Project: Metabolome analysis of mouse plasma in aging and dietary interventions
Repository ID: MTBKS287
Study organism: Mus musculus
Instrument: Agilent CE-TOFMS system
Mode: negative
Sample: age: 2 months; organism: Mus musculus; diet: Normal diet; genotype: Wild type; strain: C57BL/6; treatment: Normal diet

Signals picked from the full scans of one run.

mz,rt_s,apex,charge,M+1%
122.046,79,3.1e3,-,-
59.599,80,1.6e4,-,-
60.121,80,8.7e3,-,-
120.173,80,7.6e3,-,-
120.600,80,3.7e3,-,-
92.191,81,4.1e3,-,-
96.974,81,1.7e3,-,-
121.702,82,1.6e3,-,-
92.560,83,1.6e3,-,-
59.707,83,1.3e4,-,-
60.093,83,1.0e4,-,-
61.090,83,3.3e3,-,-
60.827,83,3.0e3,-,-
61.445,83,1.8e3,-,-
59.887,84,8.7e3,-,-
60.791,84,2.9e3,-,-
121.509,84,1.9e3,-,-
59.654,85,1.5e4,-,-
60.700,85,3.1e3,-,-
61.240,85,2.3e3,-,-
118.502,85,2.1e3,-,-
118.768,85,1.8e3,-,-
61.683,85,1.6e3,-,-
119.746,86,1.1e4,-,-
121.304,86,2.3e3,-,-
119.479,87,2.0e4,-,-
92.493,87,1.9e3,-,-
92.292,87,3.2e3,-,-
194.984,87,1.9e3,-,-
118.578,89,2.0e3,-,-
60.148,89,7.2e3,-,-
120.485,89,4.2e3,-,-
118.717,90,1.7e3,-,-
60.274,91,5.4e3,-,-
58.505,91,2.4e3,-,-
119.516,91,2.0e4,-,-
60.383,91,5.0e3,-,-
61.090,91,3.2e3,-,-
118.984,91,1.8e3,-,-
118.958,91,1.8e3,-,-
120.294,92,5.7e3,-,-
123.988,92,2.3e3,-,-
58.838,93,4.3e3,-,-
118.085,93,2.0e3,-,-
75.980,93,2.2e3,-,-
61.504,94,2.0e3,-,-
120.370,95,5.1e3,-,-
121.432,96,1.9e3,-,-
682.022,96,1.7e3,-,-
60.166,97,7.2e3,-,-
58.674,97,4.1e3,-,-
60.645,97,3.5e3,-,-
96.970,97,1.8e3,-,-
120.779,97,2.9e3,-,-
92.404,97,2.4e3,-,-
59.983,98,1.4e4,-,-
118.022,98,1.9e3,-,-
61.090,99,3.1e3,-,-
121.285,99,2.2e3,-,-
59.770,100,1.1e4,-,-
120.831,100,2.8e3,-,-
61.500,100,1.8e3,-,-
60.709,101,3.2e3,-,-
62.031,101,2.5e3,-,-
106.021,101,2.2e3,-,-
61.240,102,2.5e3,-,-
194.989,102,1.8e3,-,-
58.937,103,4.7e3,-,-
120.728,103,3.1e3,-,-
121.599,103,1.7e3,-,-
120.709,103,3.4e3,-,-
118.781,104,1.7e3,-,-
60.559,105,3.7e3,-,-
118.432,105,2.0e3,-,-
682.030,106,1.7e3,-,-
92.314,107,3.0e3,-,-
92.162,107,8.5e3,-,-
58.946,107,4.5e3,-,-
120.549,107,3.9e3,-,-
60.618,108,3.5e3,-,-
121.779,108,1.6e3,-,-
92.191,109,4.2e3,-,-
77.023,109,2.0e3,-,-
118.085,110,2.1e3,-,-
58.471,110,1.8e3,-,-
118.844,110,1.6e3,-,-
119.516,111,1.8e4,-,-
60.464,111,4.3e3,-,-
121.138,111,3.2e3,-,-
58.941,111,4.8e3,-,-
119.479,112,2.0e4,-,-
60.428,112,4.4e3,-,-
134.044,112,2.4e3,-,-
118.123,112,2.0e3,-,-
60.184,113,6.8e3,-,-
61.409,113,1.8e3,-,-
121.483,113,1.8e3,-,-
118.775,114,1.7e3,-,-
59.648,115,1.5e4,-,-
58.865,115,4.1e3,-,-
118.857,115,1.7e3,-,-
58.700,116,4.3e3,-,-
118.394,116,2.1e3,-,-
121.759,116,1.6e3,-,-
62.066,116,1.5e3,-,-
123.989,117,2.0e3,-,-
59.842,117,9.1e3,-,-
120.549,118,4.0e3,-,-
61.222,118,2.3e3,-,-
118.933,119,1.9e3,-,-
91.035,119,1.6e3,-,-
120.817,120,2.9e3,-,-
58.937,121,4.9e3,-,-
194.989,121,2.1e3,-,-
119.503,121,2.0e4,-,-
59.983,121,1.4e4,-,-
61.559,121,1.8e3,-,-
58.545,122,3.1e3,-,-
61.418,122,2.0e3,-,-
120.907,123,2.8e3,-,-
61.464,123,1.7e3,-,-
120.677,123,3.4e3,-,-
62.032,123,2.5e3,-,-
61.564,123,1.7e3,-,-
61.728,123,1.6e3,-,-
118.768,125,1.8e3,-,-
294.982,125,1.6e3,-,-
60.130,126,8.8e3,-,-
121.310,126,2.2e3,-,-
61.536,127,1.7e3,-,-
120.236,127,6.7e3,-,-
58.816,129,4.4e3,-,-
61.500,129,1.7e3,-,-
61.555,129,1.7e3,-,-
92.191,131,4.1e3,-,-
92.363,131,2.6e3,-,-
59.983,132,1.4e4,-,-
120.243,132,6.1e3,-,-
120.287,132,5.5e3,-,-
60.727,132,3.4e3,-,-
122.038,132,2.9e3,-,-
96.974,132,1.5e3,-,-
60.768,133,3.0e3,-,-
118.293,133,2.1e3,-,-
118.464,133,2.1e3,-,-
121.535,133,1.8e3,-,-
58.714,133,4.1e3,-,-
123.993,133,2.1e3,-,-
118.743,133,1.8e3,-,-
121.682,133,1.6e3,-,-
61.126,134,2.6e3,-,-
144.996,134,1.9e3,-,-
58.723,135,4.1e3,-,-
60.492,135,4.0e3,-,-
61.445,135,1.9e3,-,-
61.646,135,1.6e3,-,-
60.220,135,6.1e3,-,-
120.664,135,3.5e3,-,-
120.920,136,2.6e3,-,-
121.227,137,2.5e3,-,-
121.278,137,2.3e3,-,-
61.336,137,2.0e3,-,-
58.838,138,4.2e3,-,-
118.085,138,2.0e3,-,-
60.474,139,4.2e3,-,-
92.224,139,3.7e3,-,-
120.677,139,3.4e3,-,-
61.254,139,2.2e3,-,-
121.856,139,1.5e3,-,-
119.930,139,7.4e3,-,-
61.090,141,3.3e3,-,-
58.941,141,4.7e3,-,-
58.785,141,4.4e3,-,-
61.158,141,2.5e3,-,-
121.670,141,1.7e3,-,-
119.503,142,1.9e4,-,-
60.148,142,7.2e3,-,-
122.037,142,2.7e3,-,-
121.561,142,1.8e3,-,-
59.851,143,9.1e3,-,-
60.112,143,8.7e3,-,-
59.716,143,1.3e4,-,-
92.147,144,9.1e3,-,-
91.034,145,2.2e3,-,-
96.969,145,1.8e3,-,-
60.433,145,4.5e3,-,-
58.919,145,4.2e3,-,-
118.584,145,2.0e3,-,-
61.568,145,1.9e3,-,-
118.768,145,1.7e3,-,-
58.687,146,4.2e3,-,-
121.451,146,1.9e3,-,-
118.844,146,1.7e3,-,-
194.988,147,1.9e3,-,-
60.121,148,9.3e3,-,-
60.800,148,2.8e3,-,-
61.664,148,1.6e3,-,-
682.022,149,1.8e3,-,-
92.526,149,1.6e3,-,-
92.133,149,9.7e3,-,-
123.989,149,2.1e3,-,-
194.984,149,2.0e3,-,-
121.458,149,1.9e3,-,-
59.983,150,1.4e4,-,-
60.148,150,7.1e3,-,-
60.858,150,2.6e3,-,-
92.370,150,2.4e3,-,-
121.201,150,2.4e3,-,-
121.266,150,2.3e3,-,-
120.281,151,5.4e3,-,-
92.191,151,4.2e3,-,-
120.173,151,7.7e3,-,-
60.338,151,5.4e3,-,-
122.032,151,2.9e3,-,-
118.933,151,2.0e3,-,-
121.522,151,1.8e3,-,-
118.888,151,1.7e3,-,-
77.023,151,1.6e3,-,-
59.979,152,1.3e4,-,-
60.555,152,3.8e3,-,-
59.846,153,9.0e3,-,-
92.162,153,8.7e3,-,-
60.184,153,7.0e3,-,-
60.954,153,2.6e3,-,-
60.745,154,3.0e3,-,-
120.830,154,2.9e3,-,-
61.158,154,2.6e3,-,-
118.312,154,2.1e3,-,-
120.652,155,3.4e3,-,-
120.690,155,3.2e3,-,-
60.922,155,2.5e3,-,-
119.516,155,1.8e4,-,-
60.514,156,4.0e3,-,-
60.546,156,3.7e3,-,-
92.219,156,3.6e3,-,-
120.511,157,4.1e3,-,-
134.044,157,2.4e3,-,-
123.989,157,2.3e3,-,-
106.021,157,1.9e3,-,-
91.034,157,1.9e3,-,-
58.874,159,4.3e3,-,-
120.818,159,3.0e3,-,-
92.487,159,1.8e3,-,-
60.211,159,6.4e3,-,-
120.396,160,4.7e3,-,-
61.181,160,2.4e3,-,-
61.354,161,2.0e3,-,-
121.766,161,1.5e3,-,-
119.942,161,7.9e3,-,-
60.718,161,3.1e3,-,-
61.094,161,3.1e3,-,-
118.122,161,2.0e3,-,-
58.816,163,4.4e3,-,-
118.958,163,2.0e3,-,-
134.047,164,2.2e3,-,-
118.933,164,2.0e3,-,-
682.019,164,1.7e3,-,-
60.886,165,2.7e3,-,-
118.091,165,2.1e3,-,-
60.781,165,2.9e3,-,-
58.901,166,4.0e3,-,-
61.610,166,1.6e3,-,-
92.133,167,9.6e3,-,-
92.162,167,4.8e3,-,-
60.117,167,8.5e3,-,-
120.173,167,8.0e3,-,-
60.854,167,2.7e3,-,-
118.179,167,2.1e3,-,-
194.989,167,1.9e3,-,-
121.599,167,1.7e3,-,-
58.919,168,4.2e3,-,-
60.627,169,3.4e3,-,-
75.980,169,2.0e3,-,-
59.983,169,1.4e4,-,-
60.311,170,5.3e3,-,-
61.190,171,2.4e3,-,-
123.989,171,2.1e3,-,-
61.432,171,1.8e3,-,-
60.252,171,5.9e3,-,-
58.821,171,4.1e3,-,-
61.545,171,1.8e3,-,-
60.437,173,4.4e3,-,-
58.972,173,4.4e3,-,-
58.525,173,3.0e3,-,-
120.332,174,5.3e3,-,-
123.993,174,2.3e3,-,-
118.654,174,1.9e3,-,-
61.564,174,1.7e3,-,-
106.021,175,2.0e3,-,-
60.148,175,7.4e3,-,-
60.682,175,3.6e3,-,-
60.740,175,3.2e3,-,-
61.208,175,2.4e3,-,-
118.921,175,1.8e3,-,-
121.625,175,1.7e3,-,-
682.023,176,1.7e3,-,-
61.756,176,1.6e3,-,-
60.849,177,2.8e3,-,-
134.044,177,2.3e3,-,-
92.191,177,4.2e3,-,-
120.677,178,3.4e3,-,-
61.555,178,1.8e3,-,-
119.809,179,8.9e3,-,-
120.562,179,3.9e3,-,-
118.679,179,2.0e3,-,-
118.971,179,1.9e3,-,-
121.612,179,1.6e3,-,-
60.587,179,3.7e3,-,-
121.304,179,2.3e3,-,-
118.432,179,2.0e3,-,-
60.274,181,5.8e3,-,-
194.989,181,2.0e3,-,-
59.896,182,8.4e3,-,-
118.958,182,1.8e3,-,-
92.147,183,9.4e3,-,-
117.965,183,1.5e3,-,-
120.492,185,4.3e3,-,-
92.314,185,2.9e3,-,-
121.464,185,1.9e3,-,-
118.831,185,1.7e3,-,-
121.586,185,1.7e3,-,-
59.541,185,1.9e4,-,-
91.035,185,1.8e3,-,-
60.311,186,5.3e3,-,-
121.535,186,1.8e3,-,-
92.520,187,1.7e3,-,-
60.704,187,3.2e3,-,-
120.741,187,3.1e3,-,-
61.172,187,2.4e3,-,-
121.342,187,2.1e3,-,-
61.728,187,1.6e3,-,-
61.090,188,3.1e3,-,-
123.993,188,2.0e3,-,-
59.792,189,1.1e4,-,-
119.479,190,2.0e4,-,-
59.743,190,1.1e4,-,-
59.950,190,7.5e3,-,-
123.989,191,2.3e3,-,-
96.973,193,1.7e3,-,-
118.299,193,2.1e3,-,-
121.817,193,1.6e3,-,-
58.767,194,4.3e3,-,-
194.984,194,2.0e3,-,-
59.941,195,7.6e3,-,-
60.917,195,2.6e3,-,-
118.534,195,2.0e3,-,-
118.451,195,2.0e3,-,-
59.607,195,1.7e4,-,-
60.129,196,8.9e3,-,-
92.218,196,3.7e3,-,-
122.042,197,2.7e3,-,-
121.394,197,2.0e3,-,-
61.094,199,3.0e3,-,-
61.281,200,2.1e3,-,-
106.021,200,2.0e3,-,-
118.666,200,1.8e3,-,-
118.629,201,1.9e3,-,-
118.552,201,1.8e3,-,-
58.678,202,4.1e3,-,-
118.502,202,2.0e3,-,-
121.580,203,1.7e3,-,-
121.689,204,1.6e3,-,-
92.470,204,1.9e3,-,-
59.983,205,1.5e4,-,-
61.117,205,2.8e3,-,-
119.764,206,1.0e4,-,-
121.426,206,2.0e3,-,-
118.984,206,1.7e3,-,-
60.772,206,2.9e3,-,-
123.989,206,2.1e3,-,-
58.794,207,4.3e3,-,-
91.036,207,2.4e3,-,-
121.547,207,1.7e3,-,-
92.133,208,9.0e3,-,-
92.381,208,2.2e3,-,-
60.166,208,6.7e3,-,-
58.941,209,4.5e3,-,-
58.811,209,4.3e3,-,-
60.374,210,4.8e3,-,-
121.676,210,1.7e3,-,-
60.401,210,4.6e3,-,-
92.224,210,4.0e3,-,-
58.651,210,4.0e3,-,-
60.958,210,2.5e3,-,-
118.458,210,2.0e3,-,-
61.518,212,1.8e3,-,-
122.037,212,2.8e3,-,-
121.317,212,2.2e3,-,-
60.184,213,6.7e3,-,-
60.211,213,6.3e3,-,-
120.805,213,3.0e3,-,-
62.028,213,2.4e3,-,-
61.546,213,1.6e3,-,-
58.905,214,4.1e3,-,-
60.202,214,6.3e3,-,-
60.478,214,4.3e3,-,-
92.314,214,2.8e3,-,-
92.147,215,9.4e3,-,-
123.993,216,2.1e3,-,-
96.969,216,1.6e3,-,-
